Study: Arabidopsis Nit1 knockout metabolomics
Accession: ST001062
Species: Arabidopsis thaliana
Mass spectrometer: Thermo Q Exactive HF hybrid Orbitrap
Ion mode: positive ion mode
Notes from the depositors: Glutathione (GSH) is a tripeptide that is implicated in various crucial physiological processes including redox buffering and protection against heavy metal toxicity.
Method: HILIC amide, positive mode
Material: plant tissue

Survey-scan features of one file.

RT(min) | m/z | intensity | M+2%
8.09 | 303.138 | 3.9e6 | 6
8.09 | 248.113 | 3.8e6 | -
8.09 | 258.119 | 3.3e6 | -
8.09 | 516.245 | 2.7e6 | -
8.09 | 174.076 | 2.3e6 | -
8.09 | 275.017 | 2.0e6 | -
8.09 | 259.043 | 1.9e6 | -
8.09 | 102.055 | 1.6e6 | -
8.09 | 128.071 | 1.5e6 | -
8.09 | 344.134 | 1.5e6 | -
8.09 | 263.074 | 1.4e6 | -
8.09 | 223.081 | 1.4e6 | -
8.09 | 325.143 | 1.4e6 | -
8.09 | 282.119 | 1.3e6 | -
8.09 | 230.114 | 1.3e6 | -
8.09 | 413.106 | 1.2e6 | -
8.09 | 373.074 | 1.1e6 | -
8.10 | 100.076 | 7.7e6 | -
8.10 | 130.069 | 5.0e6 | -
8.10 | 228.171 | 3.2e6 | -
8.10 | 113.000 | 3.0e6 | -
8.10 | 408.143 | 2.0e6 | -
8.10 | 219.050 | 1.2e6 | -
8.11 | 209.084 | 3.0e6 | -
8.11 | 88.076 | 9.4e6 | -
8.11 | 429.133 | 8.8e6 | -
8.11 | 249.108 | 5.2e6 | -
8.11 | 112.076 | 4.8e6 | -
8.11 | 83.060 | 3.8e6 | -
8.11 | 545.238 | 3.1e6 | -
8.11 | 499.196 | 2.8e6 | -
8.11 | 134.097 | 2.1e6 | -
8.11 | 454.186 | 1.7e6 | -
8.11 | 375.177 | 1.6e6 | -
8.12 | 287.070 | 7.1e6 | 4
8.12 | 303.167 | 6.4e6 | -
8.12 | 404.177 | 3.8e6 | -
8.12 | 435.188 | 1.4e6 | -
8.12 | 156.150 | 1.2e6 | -
8.12 | 159.149 | 1.1e6 | -
8.13 | 230.198 | 3.9e6 | -
8.13 | 200.176 | 1.7e6 | -
8.14 | 112.076 | 8.7e6 | -
8.14 | 70.065 | 8.2e6 | -
8.14 | 176.105 | 4.9e6 | -
8.14 | 129.102 | 4.7e6 | -
8.14 | 189.123 | 4.2e6 | -
8.14 | 217.119 | 3.7e6 | -
8.14 | 112.087 | 3.3e6 | -
8.14 | 213.064 | 2.9e6 | -
8.14 | 197.090 | 2.5e6 | -
8.14 | 382.201 | 2.0e6 | -
8.14 | 158.081 | 1.5e6 | -
8.14 | 414.161 | 1.3e6 | -
8.14 | 278.106 | 1.3e6 | -
8.14 | 585.265 | 1.1e6 | -
8.14 | 272.161 | 1.1e6 | -
8.14 | 357.214 | 4.4e6 | -
8.14 | 162.095 | 3.4e6 | -
8.14 | 312.148 | 1.7e6 | -
8.14 | 329.134 | 1.6e6 | -
8.14 | 157.097 | 1.2e6 | -
8.15 | 419.145 | 1.7e6 | -
8.15 | 369.214 | 1.7e6 | -
8.15 | 494.187 | 1.3e6 | -
8.15 | 192.065 | 1.2e6 | -
8.16 | 177.087 | 8.4e6 | -
8.16 | 306.149 | 4.0e6 | -
8.16 | 164.071 | 3.7e6 | -
8.16 | 223.091 | 1.6e6 | -
8.17 | 187.108 | 6.0e6 | -
8.18 | 88.076 | 1.0e7 | -
8.18 | 173.092 | 8.6e6 | -
8.18 | 278.124 | 6.9e6 | -
8.18 | 222.098 | 5.8e6 | -
8.18 | 219.098 | 5.3e6 | -
8.18 | 184.072 | 5.2e6 | 9
8.18 | 286.093 | 3.3e6 | -
8.18 | 204.087 | 2.9e6 | -
8.18 | 229.130 | 2.2e6 | -
8.18 | 259.093 | 1.6e6 | -
8.18 | 241.082 | 1.5e6 | -
8.18 | 242.114 | 1.3e6 | -
8.18 | 230.114 | 1.2e6 | -
8.18 | 315.122 | 1.1e6 | -
8.19 | 277.103 | 5.2e6 | -
8.19 | 244.095 | 4.0e6 | -
8.19 | 239.059 | 2.5e6 | -
8.19 | 319.096 | 2.4e6 | -
8.19 | 349.172 | 2.4e6 | -
8.19 | 252.108 | 2.0e6 | -
8.19 | 343.198 | 2.0e6 | -
8.19 | 245.006 | 1.5e6 | -
8.19 | 229.032 | 1.3e6 | -
8.19 | 446.133 | 1.3e6 | -
8.19 | 467.062 | 1.1e6 | -
8.20 | 216.086 | 4.9e6 | -
8.21 | 118.086 | 3.5e6 | -
8.21 | 74.097 | 3.1e6 | -
8.22 | 116.071 | 6.8e6 | -
8.22 | 135.085 | 6.1e6 | -
8.22 | 247.129 | 4.6e6 | -
8.22 | 261.108 | 3.3e6 | -
8.22 | 510.220 | 2.5e6 | -
8.22 | 307.133 | 2.3e6 | 9
8.22 | 71.049 | 1.5e6 | -
8.22 | 432.246 | 1.4e6 | -
8.22 | 100.076 | 7.3e6 | -
8.23 | 502.262 | 2.9e6 | -
8.23 | 125.043 | 2.2e6 | -
8.24 | 314.110 | 9.8e6 | -
8.24 | 118.086 | 3.3e6 | -
8.24 | 527.167 | 1.7e6 | -
8.26 | 141.001 | 1.9e6 | -
8.27 | 64.019 | 6.1e6 | -
8.27 | 64.020 | 3.8e6 | -
8.27 | 73.029 | 2.1e6 | -
8.28 | 331.150 | 7.5e6 | -
8.28 | 245.161 | 7.2e6 | -
8.28 | 170.165 | 5.4e6 | -
8.28 | 214.083 | 2.8e6 | -
8.28 | 203.103 | 1.3e6 | -
8.28 | 388.135 | 6.1e6 | -
8.28 | 157.061 | 3.2e6 | -
8.28 | 164.092 | 2.6e6 | -
8.28 | 207.080 | 2.4e6 | -
8.28 | 196.064 | 2.4e6 | -
8.28 | 252.108 | 2.3e6 | -
8.28 | 398.130 | 2.0e6 | -
8.28 | 258.110 | 1.8e6 | -
8.28 | 414.125 | 1.8e6 | -
8.28 | 261.091 | 1.7e6 | -
8.28 | 176.105 | 1.6e6 | -
8.28 | 416.140 | 1.6e6 | -
8.28 | 188.092 | 1.5e6 | -
8.28 | 216.098 | 1.5e6 | -
8.28 | 321.159 | 1.2e6 | -
8.28 | 336.170 | 1.1e6 | -
8.29 | 115.087 | 8.0e6 | -
8.29 | 158.081 | 7.2e6 | -
8.29 | 152.057 | 5.3e6 | -
8.29 | 125.071 | 1.9e6 | -
8.29 | 356.119 | 1.5e6 | -
8.29 | 289.122 | 1.5e6 | -
8.30 | 312.131 | 5.0e6 | -
8.30 | 233.121 | 2.4e6 | -
8.31 | 381.080 | 7.6e6 | 7
8.31 | 251.106 | 6.2e6 | -
8.31 | 254.114 | 6.0e6 | -
8.31 | 176.092 | 5.6e6 | -
8.31 | 222.080 | 1.5e6 | -
8.31 | 212.092 | 1.4e6 | -
8.31 | 194.048 | 1.3e6 | -
8.31 | 671.266 | 1.3e6 | -
8.31 | 462.182 | 4.5e6 | -
8.31 | 361.071 | 2.3e6 | 35
8.31 | 515.260 | 1.7e6 | -
8.31 | 143.082 | 1.3e6 | -
8.32 | 69.034 | 4.7e6 | -
8.32 | 400.145 | 4.5e6 | -
8.32 | 256.102 | 3.9e6 | -
8.32 | 238.092 | 2.7e6 | -
8.32 | 274.092 | 2.4e6 | -
8.32 | 152.038 | 1.8e6 | -
8.32 | 236.076 | 1.2e6 | -
8.32 | 592.209 | 1.1e6 | -
8.33 | 263.088 | 1.0e7 | 10
8.33 | 163.060 | 9.8e6 | -
8.33 | 198.097 | 6.2e6 | -
8.33 | 342.140 | 3.3e6 | -
8.33 | 99.044 | 3.0e6 | -
8.33 | 109.029 | 1.9e6 | -
8.33 | 284.098 | 1.8e6 | -
8.33 | 168.066 | 1.6e6 | -
8.33 | 271.082 | 1.2e6 | -
8.33 | 231.098 | 1.2e6 | -
8.33 | 115.039 | 1.2e6 | -
8.34 | 289.092 | 9.8e6 | -
8.34 | 259.082 | 4.3e6 | -
8.34 | 307.103 | 3.9e6 | -
8.34 | 265.122 | 3.2e6 | -
8.34 | 358.135 | 2.9e6 | -
8.34 | 90.036 | 2.8e6 | -
8.34 | 330.140 | 1.8e6 | -
8.34 | 534.204 | 1.7e6 | -
8.34 | 90.037 | 1.6e6 | -
8.34 | 432.171 | 1.1e6 | -
8.34 | 300.129 | 5.8e6 | -
8.34 | 90.055 | 5.6e6 | -
8.34 | 234.097 | 3.9e6 | -
8.34 | 246.145 | 3.0e6 | -
8.34 | 174.088 | 3.0e6 | -
8.34 | 252.144 | 2.7e6 | -
8.35 | 144.066 | 1.0e7 | -
8.35 | 340.124 | 4.4e6 | -
8.36 | 504.193 | 5.3e6 | 3
8.36 | 143.154 | 2.3e6 | -
8.36 | 100.076 | 7.7e6 | -
8.36 | 88.076 | 6.4e6 | -
8.36 | 209.045 | 1.4e6 | -
8.37 | 85.029 | 7.3e6 | -
8.37 | 148.079 | 4.8e6 | -
8.37 | 388.182 | 1.5e6 | -
8.37 | 84.081 | 1.3e6 | -
8.37 | 263.124 | 5.3e6 | -
8.37 | 277.103 | 3.3e6 | 45
8.37 | 130.086 | 1.9e6 | -
8.37 | 487.156 | 1.7e6 | -
8.37 | 354.079 | 1.6e6 | -
8.37 | 230.114 | 1.5e6 | -
8.37 | 276.108 | 1.3e6 | -
8.37 | 387.162 | 1.1e6 | -
8.38 | 408.114 | 6.2e6 | -
8.38 | 275.135 | 5.7e6 | 8
8.38 | 153.076 | 4.4e6 | -
8.38 | 429.043 | 2.3e6 | -
8.38 | 379.104 | 1.9e6 | -
8.38 | 550.199 | 1.9e6 | -
8.38 | 244.166 | 1.8e6 | -
8.38 | 228.054 | 1.8e6 | -
8.38 | 357.122 | 1.8e6 | -
8.38 | 395.078 | 1.3e6 | -
8.39 | 245.113 | 4.6e6 | -
8.39 | 64.031 | 2.3e6 | -
8.39 | 231.182 | 2.2e6 | -
8.39 | 257.127 | 1.7e6 | -
8.39 | 400.146 | 1.6e6 | -
8.39 | 178.108 | 1.5e6 | -
8.39 | 64.032 | 1.4e6 | -
8.39 | 175.071 | 1.4e6 | -
8.39 | 220.082 | 1.2e6 | -
8.39 | 153.076 | 6.9e6 | 21
8.39 | 315.129 | 4.1e6 | -
8.39 | 117.055 | 2.4e6 | -
8.39 | 337.111 | 2.2e6 | -
8.39 | 347.156 | 2.0e6 | -
8.39 | 390.161 | 1.9e6 | -
8.39 | 230.079 | 1.3e6 | -
8.39 | 462.107 | 1.3e6 | -
8.40 | 184.108 | 3.0e6 | -
8.40 | 547.217 | 1.9e6 | -
8.40 | 353.085 | 1.2e6 | -
8.41 | 284.116 | 4.0e6 | -
8.41 | 730.167 | 3.0e6 | -
8.41 | 390.085 | 1.7e6 | -
8.41 | 370.098 | 1.5e6 | -
8.41 | 265.140 | 1.4e6 | -
8.41 | 384.180 | 1.3e6 | -
8.41 | 128.071 | 4.5e6 | -
8.41 | 192.100 | 3.2e6 | -
8.41 | 62.060 | 1.3e6 | -
8.41 | 199.189 | 1.1e6 | -
8.43 | 173.092 | 6.6e6 | -
8.43 | 252.144 | 3.0e6 | -
8.43 | 381.198 | 1.6e6 | -
8.43 | 220.129 | 1.1e6 | -
8.43 | 213.085 | 1.3e6 | -
8.43 | 229.059 | 1.2e6 | -
8.43 | 238.092 | 1.1e6 | -
8.44 | 84.044 | 6.4e6 | -
8.44 | 192.087 | 5.1e6 | -
8.44 | 90.055 | 4.5e6 | -
8.44 | 163.133 | 2.3e6 | -
8.45 | 198.124 | 9.9e6 | -
8.45 | 128.118 | 9.9e6 | -
8.45 | 146.142 | 8.3e6 | -
8.45 | 187.108 | 4.2e6 | -
8.45 | 114.103 | 3.0e6 | -
8.45 | 72.081 | 2.5e6 | -
8.45 | 197.173 | 2.1e6 | -
8.45 | 278.117 | 1.5e6 | -
8.45 | 74.071 | 1.4e6 | -
8.45 | 439.219 | 1.2e6 | -
8.46 | 180.069 | 7.0e6 | -
8.47 | 402.248 | 2.6e6 | -
8.47 | 256.103 | 1.6e6 | -
8.48 | 296.066 | 3.8e6 | -
8.48 | 280.093 | 3.2e6 | -
8.48 | 185.033 | 2.6e6 | -
8.48 | 98.984 | 1.5e6 | -
8.49 | 125.000 | 3.6e6 | -
8.49 | 263.252 | 2.5e6 | -
8.49 | 64.777 | 1.7e6 | -
8.50 | 184.073 | 3.6e6 | -
8.50 | 259.252 | 2.3e6 | -
8.50 | 129.643 | 1.8e6 | -
8.50 | 256.976 | 1.8e6 | -
8.50 | 130.458 | 1.5e6 | -
8.50 | 247.058 | 5.0e6 | -
8.50 | 393.127 | 4.3e6 | -
8.50 | 144.921 | 3.6e6 | -
8.50 | 149.280 | 3.4e6 | -
8.50 | 131.882 | 1.6e6 | -
8.50 | 128.257 | 1.6e6 | -
8.51 | 102.055 | 7.9e6 | -
8.51 | 293.146 | 7.0e6 | -
8.51 | 131.047 | 5.5e6 | -
8.51 | 169.058 | 3.9e6 | -
8.51 | 147.570 | 3.0e6 | -
8.51 | 151.102 | 2.1e6 | -
8.52 | 135.081 | 9.8e6 | -
8.52 | 129.066 | 4.8e6 | -
8.52 | 147.567 | 3.9e6 | -
8.52 | 146.588 | 3.8e6 | -
8.52 | 144.923 | 3.4e6 | -
8.53 | 344.092 | 8.8e6 | -
8.53 | 356.119 | 4.1e6 | -
8.53 | 485.162 | 3.6e6 | -
8.53 | 177.040 | 2.5e6 | -
8.54 | 278.117 | 5.0e6 | -
8.54 | 130.078 | 1.4e6 | -
8.56 | 117.030 | 6.2e6 | -
8.56 | 323.131 | 6.1e6 | -
8.56 | 353.117 | 3.6e6 | -
8.56 | 178.059 | 2.4e6 | -
8.56 | 242.187 | 1.2e6 | -
8.57 | 266.124 | 9.8e6 | -
8.57 | 212.176 | 4.6e6 | -
8.57 | 244.130 | 3.9e6 | -
8.57 | 261.108 | 2.9e6 | -
8.57 | 215.018 | 2.6e6 | -
8.57 | 256.129 | 2.5e6 | -
8.57 | 230.187 | 2.2e6 | -
8.57 | 258.218 | 1.9e6 | -
8.57 | 83.060 | 1.8e6 | -
8.57 | 457.112 | 1.8e6 | -
8.57 | 243.098 | 1.7e6 | -
8.57 | 245.161 | 1.6e6 | -
8.57 | 107.047 | 1.3e6 | -
8.57 | 235.093 | 1.3e6 | -
8.58 | 199.044 | 4.1e6 | -
8.58 | 375.099 | 1.7e6 | -
8.58 | 251.106 | 1.7e6 | -
8.58 | 280.139 | 1.3e6 | -
8.58 | 344.109 | 1.3e6 | -
8.59 | 346.125 | 3.2e6 | -
8.59 | 288.142 | 1.4e6 | -
8.59 | 221.113 | 1.3e6 | -
8.59 | 293.135 | 2.9e6 | -
8.59 | 172.072 | 1.4e6 | -
8.59 | 249.108 | 1.3e6 | -
8.59 | 247.093 | 1.2e6 | -
8.60 | 265.103 | 6.1e6 | -
8.60 | 87.055 | 4.3e6 | -
8.60 | 118.086 | 2.7e6 | -
8.61 | 198.089 | 2.8e6 | -
8.61 | 286.213 | 2.3e6 | -
8.61 | 230.114 | 2.0e6 | -
8.61 | 142.098 | 1.7e6 | -
8.61 | 294.166 | 1.7e6 | -
8.61 | 276.186 | 3.3e6 | -
8.61 | 242.187 | 1.8e6 | -
8.62 | 133.054 | 8.7e6 | -
8.62 | 138.596 | 3.4e6 | -
8.63 | 74.024 | 9.4e6 | -
8.63 | 309.116 | 4.3e6 | -
8.63 | 131.129 | 1.8e6 | -
8.64 | 150.076 | 7.1e6 | -
8.64 | 155.043 | 4.8e6 | -
8.64 | 134.955 | 2.5e6 | -
8.64 | 131.205 | 2.4e6 | -
8.64 | 98.024 | 5.5e6 | -
8.64 | 475.178 | 2.7e6 | -
8.64 | 171.017 | 2.6e6 | -
8.65 | 499.135 | 8.2e6 | -
8.65 | 70.029 | 8.1e6 | -
8.65 | 360.140 | 1.8e6 | -
8.65 | 240.090 | 1.3e6 | -
8.65 | 385.129 | 4.7e6 | -
8.65 | 132.638 | 2.7e6 | -
8.65 | 133.485 | 2.6e6 | -
8.65 | 365.106 | 1.9e6 | -
8.65 | 133.483 | 1.8e6 | -
8.65 | 132.641 | 1.7e6 | -
8.65 | 157.061 | 1.7e6 | -
8.66 | 163.072 | 2.3e6 | -
8.67 | 280.114 | 1.6e6 | -
8.67 | 148.556 | 2.3e6 | -
8.67 | 147.568 | 2.1e6 | -
8.68 | 145.884 | 3.1e6 | -
8.68 | 150.286 | 3.1e6 | -
8.68 | 87.063 | 2.6e6 | -
8.68 | 279.101 | 2.6e6 | -
8.68 | 153.092 | 2.1e6 | -
8.68 | 147.565 | 1.9e6 | -
8.68 | 131.047 | 1.9e6 | -
8.68 | 105.074 | 1.8e6 | -
8.68 | 490.177 | 1.7e6 | -
8.69 | 131.034 | 4.6e6 | -
8.69 | 85.029 | 3.4e6 | -
8.69 | 145.145 | 2.4e6 | -
8.69 | 293.117 | 2.1e6 | -
8.69 | 232.120 | 1.6e6 | -
8.69 | 150.073 | 1.5e6 | -
8.69 | 86.057 | 1.2e6 | -
8.69 | 220.082 | 7.1e6 | -
8.69 | 231.146 | 2.6e6 | -
8.69 | 145.885 | 2.5e6 | -
8.69 | 323.194 | 2.3e6 | -
8.69 | 148.559 | 1.8e6 | -
